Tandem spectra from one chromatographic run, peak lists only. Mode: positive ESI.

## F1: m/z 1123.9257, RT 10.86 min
257.1154	9
295.2252	5
313.1804	21
314.1844	12
367.3346	3
369.2431	14
369.3514	100
370.2496	43
370.3540	60
371.2529	17
397.3109	7
398.3118	4
425.3017	4
426.3099	26
427.3143	15
453.3307	5
454.3383	3
663.5754	5
664.5698	7
1032.8020	4
1088.8785	5
1120.2906	4

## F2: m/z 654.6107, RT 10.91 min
133.1018	2
135.1181	3
147.1166	4
149.1349	3
161.1292	5
163.1465	2
175.1445	3
243.2108	3
273.2605	2
367.3363	29
367.3683	3
369.3503	100
369.3804	4
381.3453	4
383.3621	6
487.3446	4
637.3179	3
654.6122	27

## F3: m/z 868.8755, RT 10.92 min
253.2518	3
254.2557	2
578.6756	2
579.5312	52
580.5341	99
581.5364	100
866.0224	4

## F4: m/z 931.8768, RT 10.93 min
573.4907	4
574.4849	6
575.4965	7
576.5046	13
601.5159	22
602.5194	47
603.5324	24
604.5327	52
605.5458	6
606.5558	8
629.5485	20
630.5514	45
631.5624	47
632.5660	90
633.5764	41
634.5809	100
636.5964	5
657.5824	6
658.5817	22
660.6024	4
914.8231	25

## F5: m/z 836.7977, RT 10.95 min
535.5069	5
537.5214	69
551.5057	6
563.5386	100
565.5491	5
577.5206	17
591.5776	2
819.7741	15
819.8163	3
836.8002	72

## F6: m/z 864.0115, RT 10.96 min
536.4981	2
561.5208	10
562.5240	18
563.5374	56
564.5416	100
565.5540	23
566.5583	46
576.5154	4
577.5267	6
578.5266	8
589.5533	21
590.5576	41
603.5280	8
604.5317	17
605.5543	3
762.5961	4
846.7441	2
846.8025	28

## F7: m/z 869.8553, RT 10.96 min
579.5319	12
580.5358	54
581.5394	100
582.5424	81

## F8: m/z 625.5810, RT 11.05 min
81.0733	6
88.1138	2
102.1276	3
147.1177	3
161.1286	5
187.1607	4
189.1596	5
203.1789	8
229.1972	5
243.2111	5
273.2561	2
287.2718	4
313.2962	6
369.3501	86
369.3945	5
607.3166	7
625.5851	100

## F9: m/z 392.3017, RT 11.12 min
57.0732	3
71.0868	3
113.1335	2
149.0233	100
150.0263	48
167.0339	14
168.0362	7
279.1597	4
280.1639	6

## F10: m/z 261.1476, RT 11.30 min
57.0715	3
88.1116	7
98.9777	100
99.9818	34
116.9885	4
137.1100	2
139.9989	18
141.0041	20
158.0209	5
158.9988	39
159.0169	7
159.0498	34
159.9990	7
160.0383	12
177.0050	10
201.0278	19
201.0523	23
201.0698	8
220.0961	6
226.1124	6

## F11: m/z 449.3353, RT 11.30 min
59.0635	100
102.1307	7
414.3384	5
449.3358	100

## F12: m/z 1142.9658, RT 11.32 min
369.3507	3
429.3719	100
445.3657	32
1107.9252	5
1125.9410	20
1142.9644	30

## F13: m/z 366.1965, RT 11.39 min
88.1135	74
102.1292	2
149.0237	2
201.0450	14
279.0945	100
295.2148	4
295.2362	2
313.2377	4
331.2609	5
349.1993	2
349.2348	2
349.2761	9
349.2963	3
366.1938	10

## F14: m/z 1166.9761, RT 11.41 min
369.3526	7
429.3713	100
445.3682	38
1089.8224	2
1101.8911	2
1131.9426	4
1149.9438	16

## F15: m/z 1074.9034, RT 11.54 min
161.0961	3
203.1062	7
217.1568	1
259.1704	1
369.3497	3
473.3976	14
505.2578	1
517.4583	1
523.2695	1
529.4595	37
545.4549	12
757.5402	1
773.5368	1
775.5560	2
997.7830	14
1027.8368	15
1039.8710	2
1040.0544	1
1057.8864	4
1074.9053	100

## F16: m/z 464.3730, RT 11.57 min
74.0980	64
88.1126	12
141.1627	3
147.0636	4
149.0215	19
149.0439	8
149.0563	3
165.0376	3
181.0127	6
197.0143	3
207.0397	5
223.0643	11
341.0144	5
343.0158	25
361.0172	7
362.0142	4
429.0878	6
429.3086	14
431.0860	13
447.1235	27
447.3406	11
464.3779	100

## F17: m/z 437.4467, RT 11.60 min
71.0868	3
88.1124	100
149.0247	4
256.9634	54
272.9632	8
274.9755	17
276.1635	5
350.3445	17
377.2067	27
392.2726	9
419.4348	6
420.3125	47
420.3516	21
437.4463	38

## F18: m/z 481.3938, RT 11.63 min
88.1127	100
89.1171	47
90.1193	20
214.9557	3
224.0659	10
257.0018	14
274.9732	7
282.0503	15
300.9938	20
316.8925	12
316.9063	4
338.9722	12
340.9426	8
361.0466	9
379.0330	13
420.9695	37
421.2230	9
446.3645	32
464.3849	49
481.3980	54

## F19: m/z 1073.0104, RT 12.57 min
577.5162	1
605.5477	1
633.5825	1
661.6108	14
687.6260	2
689.6406	15
715.6558	1
717.6702	1
745.7004	2
771.7114	1
773.7369	4
775.7461	1
799.7514	11
1055.9883	1
1073.0121	100

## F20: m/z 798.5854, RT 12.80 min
113.1320	2
149.0227	18
167.0339	6
261.1505	4
279.1590	9
391.2834	100
408.3087	3
747.5120	3
780.5425	3
798.5823	29

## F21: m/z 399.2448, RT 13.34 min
88.1114	6
173.0950	6
175.1103	3
180.9753	4
199.0718	6
234.9018	3
256.9650	33
269.1907	3
274.9750	15
279.0582	6
296.2975	7
299.1627	15
338.9670	100
339.0314	2
339.1536	9
353.3143	4
356.9774	18
363.3073	6
381.2442	3
381.3134	50
382.3716	9
399.2503	73

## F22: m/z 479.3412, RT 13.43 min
88.1131	100
89.1164	23

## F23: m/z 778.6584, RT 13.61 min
116.1429	2
193.0173	2
209.0077	2
221.0472	12
237.0422	9
239.0582	3
461.2933	4
473.3256	14
479.3051	4
489.3203	4
491.3406	19
507.3354	3
725.6113	6
731.5763	4
743.6198	100
760.6431	4
761.6277	27
778.6565	80

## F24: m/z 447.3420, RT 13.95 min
71.0877	5
85.1020	4
102.1288	13
141.1655	8
149.0239	100
151.0932	5
167.0323	16
267.1650	5
282.9652	7
289.1780	8
298.9651	8
307.1887	13
333.2993	22
345.0190	5
350.3234	25
365.1229	8
365.1328	9
387.0196	16
387.0408	6
387.0977	7
406.3108	16
429.0979	4

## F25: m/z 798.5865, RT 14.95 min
113.1322	2
149.0231	19
167.0337	6
261.1470	4
279.1584	8
391.2836	100
408.3091	3
798.5869	22

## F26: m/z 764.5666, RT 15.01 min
88.1125	1
102.1283	11
184.0752	1
579.5319	14
617.1702	3
764.5696	100

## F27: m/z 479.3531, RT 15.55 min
88.1132	100
89.1163	23

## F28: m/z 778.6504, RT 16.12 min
116.1437	3
193.0146	2
209.0096	2
221.0485	11
237.0418	8
239.0587	5
461.2874	4
473.3258	12
479.3038	4
491.3403	17
507.3335	4
725.6115	4
731.5820	7
743.6195	100
760.6485	4
761.6298	27
778.6559	76

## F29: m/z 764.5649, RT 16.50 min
102.1280	11
184.0737	1
579.5330	12
617.1769	2
764.5711	100

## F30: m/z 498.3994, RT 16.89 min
88.1119	4
89.0618	3
102.1269	1
133.0853	4
221.0072	4
263.0537	3
344.9363	10
355.1242	1
360.9352	1
362.9490	1
372.9714	29
390.9796	10
413.1972	9
413.2648	15
416.2672	9
481.3703	38
481.3976	6
498.3989	100

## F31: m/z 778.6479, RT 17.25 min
209.0107	2
221.0468	11
237.0412	7
239.0587	2
253.0374	2
461.2925	3
473.3264	17
479.3034	4
489.3263	2
491.3379	18
725.6025	3
731.5851	4
743.6197	100
760.6465	3
761.6321	26
778.6544	86

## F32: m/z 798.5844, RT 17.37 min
113.1340	3
149.0234	20
167.0334	7
261.1516	4
279.1591	9
391.2833	100
408.3092	3
798.5799	15

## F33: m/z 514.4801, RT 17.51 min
88.1134	96
102.1246	4
514.4822	100

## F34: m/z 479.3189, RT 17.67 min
88.1131	100
89.1165	23

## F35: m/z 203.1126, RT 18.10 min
82.9984	61
98.9762	4
101.0095	100
101.9452	4
102.9567	7
111.0030	4
119.0191	23
123.0815	4
125.0251	6
128.0673	3
143.0196	21
143.0551	51
143.0826	4
151.0785	4
161.0282	13
161.0658	29
161.0953	9
168.1065	5
173.1060	11
186.1135	7
186.1311	4
203.1113	24

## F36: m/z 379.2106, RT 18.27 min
101.0615	2
149.0236	20
154.9338	7
172.9421	12
196.9430	5
214.9536	100
232.9652	15
256.9629	21
256.9991	9
258.9581	18
274.9750	6
275.0119	9
276.9677	10
318.9598	4
319.0089	9
379.2112	5

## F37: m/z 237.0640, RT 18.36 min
54.9879	2
56.9667	3
71.9529	2
88.1121	3
98.9760	100
99.0128	4
116.9687	9
116.9851	6
117.0232	4
158.9969	48
159.0331	26
159.0698	3
177.0078	14
177.0416	8
177.0780	3
195.0360	10
195.1249	2
219.0164	6
219.0546	11
219.0892	3
219.1322	2
220.1033	2

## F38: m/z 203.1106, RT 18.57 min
82.9991	61
101.0091	100
102.9687	4
111.0039	5
119.0189	20
125.0240	2
143.0193	23
143.0557	46
161.0293	10
161.0661	31
161.9681	3
185.0559	3
203.1119	20

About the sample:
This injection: method: reversed phase LC-QTOF; run type: pooled QC
Data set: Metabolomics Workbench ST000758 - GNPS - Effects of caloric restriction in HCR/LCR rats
